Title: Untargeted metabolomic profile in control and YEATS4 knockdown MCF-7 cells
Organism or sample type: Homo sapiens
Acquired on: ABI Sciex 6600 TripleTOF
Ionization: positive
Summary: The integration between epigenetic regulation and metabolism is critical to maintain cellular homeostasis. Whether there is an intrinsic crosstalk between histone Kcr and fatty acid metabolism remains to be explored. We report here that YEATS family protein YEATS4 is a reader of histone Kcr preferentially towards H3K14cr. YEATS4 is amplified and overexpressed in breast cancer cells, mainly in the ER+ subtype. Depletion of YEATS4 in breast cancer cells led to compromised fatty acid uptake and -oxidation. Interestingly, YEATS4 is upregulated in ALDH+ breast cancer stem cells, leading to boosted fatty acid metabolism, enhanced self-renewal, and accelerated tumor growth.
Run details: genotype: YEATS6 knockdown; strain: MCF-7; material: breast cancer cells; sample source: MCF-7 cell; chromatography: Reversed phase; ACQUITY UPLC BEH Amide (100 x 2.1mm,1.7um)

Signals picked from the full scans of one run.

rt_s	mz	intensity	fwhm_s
134	664.518	6.1e3	5
134	235.127	4.8e3	5
134	157.081	4.0e3	16
134	258.288	3.0e3	3
134	146.065	2.7e3	18
134	557.307	2.7e3	5
134	166.092	2.5e3	6
134	118.068	1.9e3	18
134	248.231	1.9e3	5
134	532.458	1.6e3	7
134	531.447	1.4e3	6
135	650.502	1.3e4	3
135	274.284	1.3e4	3
135	662.504	7.5e3	3
135	186.227	4.8e3	5
135	217.115	3.2e3	54
135	267.102	2.3e3	18
135	530.443	2.1e3	6
135	273.102	1.6e3	5
135	798.597	1.6e3	10
135	120.084	1.5e3	12
136	504.425	2.4e3	9
136	254.098	1.4e3	11
136	802.625	1.4e3	6
136	244.273	7.6e3	4
136	502.409	6.6e3	6
136	482.439	2.6e3	6
136	127.054	2.2e3	6
137	533.307	8.1e3	4
137	511.325	6.0e3	4
137	208.054	4.2e3	7
137	236.087	3.8e3	10
137	493.312	3.1e3	4
137	281.110	2.6e3	11
137	284.305	1.9e3	3
137	549.279	1.8e3	4
137	475.300	1.7e3	4
138	776.614	7.6e3	4
138	202.223	4.6e3	4
138	774.600	4.0e3	4
138	550.371	1.6e3	7
139	130.069	1.4e4	36
139	137.050	9.5e3	4
139	807.671	2.3e3	10
139	337.288	1.8e3	4
139	283.115	1.4e3	5
139	454.408	8.7e3	6
139	305.097	3.4e3	5
139	472.360	2.8e3	6
140	111.059	1.3e4	42
140	748.581	1.0e4	4
140	313.286	4.5e3	3
140	246.252	2.5e3	3
140	257.268	1.7e3	4
140	507.290	1.5e3	4
141	448.361	5.7e3	5
141	676.484	2.8e3	4
141	82.055	2.2e3	19
141	524.356	2.1e3	6
141	751.599	1.6e3	6
142	359.250	7.1e3	4
142	311.270	6.6e3	4
142	369.175	4.5e3	5
142	186.228	3.5e3	3
142	210.193	3.3e3	4
142	122.064	2.7e3	23
142	464.403	2.6e3	18
142	505.274	2.6e3	4
142	450.375	2.5e3	7
142	237.204	2.4e3	23
142	314.191	2.4e3	5
142	440.392	1.8e3	7
142	175.092	8.0e3	18
142	650.466	4.8e3	4
142	539.299	3.9e3	3
142	557.310	3.8e3	3
142	132.048	3.5e3	10
142	579.292	2.6e3	3
142	113.049	2.0e3	16
142	375.184	1.9e3	5
142	250.997	1.7e3	14
142	522.341	1.6e3	5
143	284.110	5.7e3	14
143	722.564	4.6e3	4
143	212.172	2.8e3	8
143	648.451	2.6e3	4
143	173.077	2.3e3	18
143	464.406	2.3e3	7
143	369.361	1.9e3	4
143	221.100	1.8e3	18
143	184.070	1.6e3	4
143	265.013	1.6e3	12
143	268.114	1.5e3	18
144	218.100	8.3e3	17
144	167.087	6.5e3	20
144	202.224	3.9e3	4
144	833.688	3.8e3	6
144	310.213	3.1e3	21
144	474.221	2.2e3	4
144	414.375	1.0e4	5
144	98.978	7.8e3	16
144	452.239	3.9e3	3
144	805.655	2.2e3	7
144	490.421	1.7e3	5
144	138.059	1.4e3	5
145	529.380	9.1e3	4
145	145.081	8.9e3	16
145	493.313	5.9e3	3
145	511.324	5.5e3	3
145	533.307	4.9e3	3
145	193.115	4.8e3	7
145	424.359	4.1e3	5
145	412.359	3.3e3	7
145	339.303	3.2e3	3
145	475.302	3.1e3	4
145	510.473	2.3e3	3
145	301.152	2.1e3	15
145	313.166	1.9e3	4
145	239.098	1.7e3	13
146	343.309	3.6e3	5
147	504.424	1.9e3	4
148	263.095	1.0e4	4
148	502.409	6.9e3	3
148	482.440	2.3e3	3
148	501.346	2.2e3	7
148	369.364	1.5e3	3
148	386.057	6.4e3	7
148	462.389	6.2e3	8
148	170.098	5.9e3	8
148	309.139	3.6e3	6
148	727.606	2.7e3	5
148	218.218	2.2e3	3
148	104.109	1.6e3	3
148	420.337	1.6e3	4
149	166.078	8.0e3	5
149	94.043	4.5e3	6
149	110.074	4.2e3	7
149	83.012	3.8e3	40
149	140.006	2.9e3	13
149	102.936	2.3e3	8
149	71.953	1.7e3	13
149	174.015	1.5e3	3
150	109.054	1.2e4	6
150	386.343	7.8e3	5
150	158.050	7.1e3	4
150	454.407	6.1e3	3
150	328.225	3.0e3	10
150	729.621	2.8e3	8
150	394.325	2.4e3	5
150	182.198	1.9e3	3
150	460.378	1.5e3	8
150	375.187	1.4e3	4
150	135.656	1.1e4	6
150	371.330	3.6e3	47
150	282.081	3.1e3	3
150	524.354	2.2e3	3
150	442.410	1.6e3	3
150	798.541	1.6e3	8
150	475.344	1.4e3	4
151	428.394	1.3e4	6
151	678.594	3.3e3	3
151	394.317	2.3e3	4
151	440.396	2.1e3	4
151	446.354	1.4e3	5
151	271.127	6.7e3	5
151	453.361	3.6e3	7
151	536.429	2.9e3	13
151	169.139	2.2e3	51
151	514.302	2.1e3	3
152	392.308	7.0e3	5
152	458.353	6.3e3	2
152	741.560	6.1e3	4
152	699.569	5.0e3	6
152	752.554	4.0e3	4
152	528.361	3.7e3	3
152	100.938	2.6e3	37
152	345.148	2.5e3	7
152	512.339	2.3e3	3
152	327.021	2.0e3	17
152	546.358	1.9e3	3
152	444.335	1.8e3	3
152	237.207	1.6e3	6
152	714.536	1.6e3	4
152	193.114	1.5e3	6
152	343.058	1.5e3	4
152	260.270	1.4e3	6
153	697.552	7.8e3	4
153	530.381	7.4e3	3
153	319.013	6.2e3	5
153	267.068	5.8e3	4
153	739.545	4.4e3	3
153	430.323	3.9e3	3
153	711.574	3.8e3	3
153	751.610	2.2e3	6
153	713.532	1.9e3	3
153	341.003	1.8e3	4
153	140.086	1.8e3	6
153	422.356	1.4e4	4
153	353.201	8.1e3	4
153	414.372	7.4e3	4
153	432.341	6.7e3	4
153	343.309	6.0e3	3
153	412.357	5.5e3	3
153	370.308	5.4e3	5
153	563.092	5.3e3	4
153	174.154	4.6e3	2
153	527.115	4.5e3	4
153	424.360	4.1e3	4
153	325.031	4.1e3	4
153	289.052	3.4e3	4
153	192.108	3.2e3	10
153	533.132	3.0e3	4
153	771.200	2.6e3	4
153	376.974	2.5e3	6
153	784.620	1.8e3	8
153	146.083	1.8e3	6
153	321.011	1.7e3	6
153	283.043	1.7e3	4
153	240.243	1.6e3	4
153	404.975	1.5e3	6
153	509.110	1.4e3	6
154	506.382	1.3e4	4
154	494.382	7.5e3	5
154	760.614	6.5e3	5
154	145.080	5.9e3	6
154	833.685	4.7e3	4
154	314.189	3.8e3	3
154	805.656	3.7e3	3
154	420.342	3.4e3	5
154	297.149	3.2e3	6
154	585.077	2.9e3	4
154	678.535	2.6e3	3
154	70.030	2.3e3	4
154	490.419	2.1e3	3
154	479.254	2.1e3	3
154	587.073	1.9e3	4
154	220.113	1.7e3	6
155	133.054	4.8e3	5
155	210.192	4.2e3	3
155	687.573	2.6e3	4
155	811.705	2.4e3	4
155	519.136	2.3e3	4
155	813.718	1.4e3	4
155	673.557	1.1e4	4
155	462.391	6.9e3	5
155	317.202	6.2e3	5
155	250.997	3.8e3	4
155	487.124	3.4e3	4
155	96.011	3.3e3	5
155	238.115	3.1e3	10
155	632.491	2.9e3	4
155	371.047	1.7e3	5
156	257.123	1.2e4	4
156	568.362	7.5e3	4
156	123.059	5.8e3	7
156	284.109	5.3e3	6
156	366.290	4.6e3	4
156	634.508	3.6e3	4
156	298.108	3.2e3	6
156	661.559	2.4e3	6
156	630.474	2.0e3	5
156	551.413	1.5e3	4
157	266.099	9.1e3	17
157	386.342	7.0e3	3
157	448.373	3.5e3	3
157	606.478	3.5e3	5
157	570.377	2.8e3	5
157	406.324	2.4e3	5
157	654.478	2.4e3	5
157	450.390	1.6e3	3
157	272.111	1.0e4	4
157	274.284	2.2e3	6
158	136.637	7.7e3	6
158	120.023	6.6e3	6
158	94.042	6.4e3	6
158	467.352	5.0e3	5
158	628.458	4.0e3	6
158	102.130	2.3e3	5
158	754.567	2.2e3	11
158	344.293	6.9e3	8
158	347.020	3.1e3	4
158	627.444	2.7e3	4
158	92.027	2.3e3	4
158	210.977	2.1e3	3
158	317.059	1.9e3	5
159	181.015	1.3e4	3
159	456.342	4.5e3	3
159	392.310	3.1e3	4
159	196.989	2.1e3	4
159	105.072	2.1e3	2
159	102.935	2.0e3	39
159	196.188	1.8e3	3
159	488.334	1.4e3	4
160	227.134	8.4e3	4
160	370.309	5.4e3	4
160	86.074	5.2e3	4
160	560.337	3.7e3	8
160	602.321	1.6e3	4
160	483.068	1.5e3	4
160	723.573	8.1e3	3
160	725.587	7.8e3	5
160	342.277	4.1e3	4
160	600.423	4.0e3	4
160	739.543	2.1e3	3
160	740.550	2.0e3	2
160	742.559	2.0e3	3
160	662.095	2.0e3	7
160	602.445	2.0e3	3
160	478.090	2.0e3	2
160	497.082	2.0e3	6
160	556.363	1.6e3	5
161	689.589	4.2e3	3
161	536.187	4.0e3	18
161	530.344	2.7e3	3
161	166.090	2.0e3	4
161	711.573	1.6e3	3
161	158.554	1.6e3	4
162	452.332	7.9e3	4
162	192.108	6.8e3	2
162	265.116	5.3e3	6
162	697.556	4.6e3	4
162	534.318	2.5e3	4
162	381.176	2.0e3	4
162	495.082	1.6e3	2
162	598.408	1.3e4	4
162	317.203	1.1e4	2
162	542.212	7.2e3	5
162	518.342	6.3e3	4
162	521.360	4.2e3	4
162	519.348	3.6e3	2
162	290.098	3.6e3	4
162	313.124	2.6e3	6
162	477.193	2.0e3	7
162	713.533	2.0e3	4
162	315.189	1.6e3	4
162	648.183	1.6e3	7
162	283.130	1.6e3	6
162	565.192	1.6e3	4
163	572.392	7.0e3	3
163	258.119	4.3e3	6
163	366.294	3.8e3	4
163	682.342	3.5e3	3
163	272.107	3.0e3	4
163	311.129	2.5e3	5
163	406.329	2.3e3	4
163	706.568	2.3e3	13
163	613.207	2.0e3	5
163	590.347	2.0e3	3
163	722.617	2.0e3	5
163	674.565	2.0e3	3
163	588.366	1.6e3	4
163	414.143	1.6e3	4
163	568.361	1.1e4	4
163	267.119	8.3e3	4
163	538.411	7.9e3	5
163	112.053	7.7e3	3
163	570.382	5.8e3	6
163	516.327	5.7e3	4
163	526.310	5.7e3	2
163	647.189	5.3e3	4
163	344.297	4.7e3	4
163	263.105	3.2e3	6
163	647.541	2.8e3	3
163	760.617	2.6e3	14
163	446.071	2.3e3	6
163	520.183	2.0e3	6
163	504.332	2.0e3	2
163	685.242	2.0e3	7
163	564.427	2.0e3	6
163	561.223	1.6e3	8
163	725.168	1.6e3	4
163	784.623	1.6e3	7
163	612.212	1.6e3	9
163	684.235	1.6e3	11
163	247.104	1.6e3	7
164	294.112	1.4e4	7
164	546.376	7.6e3	6
164	293.117	5.9e3	7
164	388.242	5.6e3	4
164	646.191	3.8e3	5
164	628.461	3.7e3	6
164	345.296	2.8e3	8
164	528.329	2.2e3	5
164	173.076	2.0e3	8
164	416.106	2.0e3	3
164	678.541	2.0e3	9
164	228.167	1.6e3	8
165	371.095	9.4e3	7
165	548.394	8.8e3	5
165	390.103	6.2e3	7
165	552.418	5.5e3	6
165	606.471	4.6e3	4
165	717.091	3.2e3	4
165	497.077	2.8e3	6
165	184.079	2.7e3	4
165	537.185	2.7e3	11
165	361.286	2.5e3	4
165	444.076	2.3e3	12
165	389.109	2.2e3	6
165	1192.146	1.9e3	6
